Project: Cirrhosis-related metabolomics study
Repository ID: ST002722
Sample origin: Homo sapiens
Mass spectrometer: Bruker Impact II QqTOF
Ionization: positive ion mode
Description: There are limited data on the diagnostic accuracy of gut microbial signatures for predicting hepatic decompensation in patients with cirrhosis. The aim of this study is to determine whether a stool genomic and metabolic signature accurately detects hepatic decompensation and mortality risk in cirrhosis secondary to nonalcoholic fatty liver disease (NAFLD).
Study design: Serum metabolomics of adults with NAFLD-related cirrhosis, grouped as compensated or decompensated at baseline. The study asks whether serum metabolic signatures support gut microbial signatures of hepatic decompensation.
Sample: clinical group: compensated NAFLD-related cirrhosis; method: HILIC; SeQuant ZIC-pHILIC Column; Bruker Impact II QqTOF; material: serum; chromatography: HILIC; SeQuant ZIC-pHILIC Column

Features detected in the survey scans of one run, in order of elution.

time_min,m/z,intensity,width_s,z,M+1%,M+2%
17.20,788.013,3.2e3,51,-,-,-
17.25,90.980,5.8e3,65,-,-,-
17.35,672.015,8.1e3,48,-,-,-
17.35,870.016,2.9e3,48,-,-,-
17.40,418.996,1.7e4,60,1,13,-
17.40,665.006,1.6e4,54,1,19,-
17.40,993.022,5.1e3,48,1,29,11
17.45,500.999,2.9e4,60,1,14,5
17.45,747.009,1.4e4,54,-,-,-
17.45,829.013,1.2e4,51,1,22,-
17.45,836.022,1.1e4,42,1,19,-
17.45,911.017,6.1e3,48,-,-,-
17.45,870.363,2.5e3,33,1,16,-
17.50,269.005,1.2e6,36,1,5,1
17.50,104.996,8.9e5,51,1,2,-
17.50,187.001,8.0e5,42,1,4,-
17.50,515.015,3.8e5,42,1,13,3
17.50,433.012,3.5e5,42,1,11,2
17.50,679.022,1.3e5,39,1,17,4
17.50,761.026,9.4e4,36,1,20,5
17.50,843.029,6.6e4,36,1,23,6
17.50,254.989,3.5e4,51,1,7,2
17.50,638.021,2.0e4,36,-,-,-
17.50,884.032,1.8e4,33,1,25,-
17.50,81.035,1.6e4,59,-,-,-
17.50,754.019,1.1e4,48,1,23,-
17.50,843.532,1.1e4,36,2,142,-
17.50,172.985,1.1e4,54,1,6,-
17.50,877.024,8.9e3,42,2,53,-
17.50,918.026,8.0e3,39,1,23,-
17.50,959.027,6.4e3,42,-,-,-
17.50,631.013,5.6e3,48,1,19,-
17.50,1000.029,5.3e3,39,1,29,-
17.50,836.523,5.2e3,42,-,-,-
17.50,123.007,4.9e3,51,-,-,-
17.50,918.527,4.1e3,39,1,20,-
17.50,597.521,3.1e3,36,-,-,-
17.50,1000.533,2.7e3,33,1,23,-
17.55,597.019,2.1e5,42,1,16,4
17.55,351.008,1.3e5,42,1,9,2
17.55,925.032,3.1e4,36,1,25,6
17.55,720.025,2.8e4,36,1,18,-
17.55,802.029,2.5e4,36,2,52,-
17.55,761.528,1.3e4,36,1,14,-
17.55,795.020,1.2e4,42,1,22,-
17.55,720.526,1.1e4,36,2,45,-
17.55,966.035,1.1e4,30,2,59,-
17.55,679.525,9.8e3,36,1,9,-
17.55,884.534,9.2e3,30,1,14,-
17.55,925.535,7.6e3,33,2,103,-
17.55,638.523,6.8e3,36,2,47,-
17.55,795.522,5.3e3,42,-,-,-
17.55,959.530,3.7e3,36,-,-,-
17.60,713.016,1.0e4,48,1,18,-
17.60,336.992,4.0e3,60,-,-,-
17.60,748.014,3.2e3,54,1,35,-
17.60,672.517,2.9e3,48,2,55,-
17.65,583.003,1.9e4,57,1,18,6
17.65,713.518,4.4e3,48,1,13,-
17.70,189.005,7.2e3,42,-,-,-
17.70,754.520,5.0e3,48,-,-,-
17.85,706.009,3.1e3,54,-,-,-
17.94,728.011,2.8e3,17,-,-,-
17.99,776.999,8.3e3,17,1,23,-
17.99,859.002,5.8e3,15,-,-,-
18.04,284.979,5.2e4,23,1,8,8
18.04,202.975,3.8e4,26,1,6,9
18.04,530.989,2.7e4,20,1,16,12
18.04,448.986,2.7e4,23,1,14,10
18.04,612.993,1.7e4,20,1,20,13
18.04,366.982,1.4e4,23,1,11,11
18.04,694.996,1.2e4,17,1,22,-
18.04,762.984,4.1e3,17,1,38,-
18.04,844.987,3.1e3,17,-,-,-
18.09,120.971,4.7e4,29,1,3,7
18.09,516.974,8.3e3,26,1,16,13
18.09,598.977,5.7e3,26,1,22,18
18.09,680.982,5.1e3,23,1,23,-
18.14,546.963,1.5e4,20,1,14,18
18.14,464.960,1.2e4,23,1,14,18
18.14,628.967,8.8e3,23,-,-,-
18.14,270.963,6.4e3,32,-,-,-
18.14,710.970,6.0e3,20,1,22,-
18.14,792.973,3.4e3,23,1,28,-
18.19,382.956,6.1e3,27,1,14,-
18.19,434.970,5.7e3,29,-,-,-
18.19,644.941,4.0e3,23,1,20,26
18.19,696.955,3.6e3,23,1,22,-
18.19,778.958,2.6e3,23,-,-,-
18.19,726.945,2.6e3,18,-,-,-
18.23,300.953,1.6e4,27,1,9,15
18.23,562.937,6.3e3,20,1,15,28
18.23,532.947,6.2e3,23,1,14,27
18.23,450.944,4.7e3,24,1,12,16
18.23,614.951,4.1e3,26,1,21,22
18.28,218.949,1.4e4,32,1,7,16
18.28,316.927,5.5e3,27,-,-,-
18.28,480.934,5.2e3,24,1,11,30
18.28,548.921,4.2e3,24,-,-,-
18.28,398.930,3.4e3,26,-,-,-
18.28,630.925,2.9e3,22,-,-,-
18.33,286.937,3.7e3,30,-,-,-
18.33,466.918,2.9e3,28,-,-,-
18.38,136.945,6.8e4,32,1,2,15
18.43,122.929,6.3e3,28,-,-,-
18.43,234.923,3.8e3,21,-,-,-
18.43,302.911,2.8e3,24,-,-,-
22.51,118.091,4.2e3,487,-,-,-
25.39,83.025,7.0e3,492,-,-,-
27.81,250.184,2.9e3,51,-,-,-
28.19,228.202,7.8e3,65,-,-,-
28.49,246.213,2.6e3,22,-,-,-
29.82,73.068,3.5e3,89,-,-,-
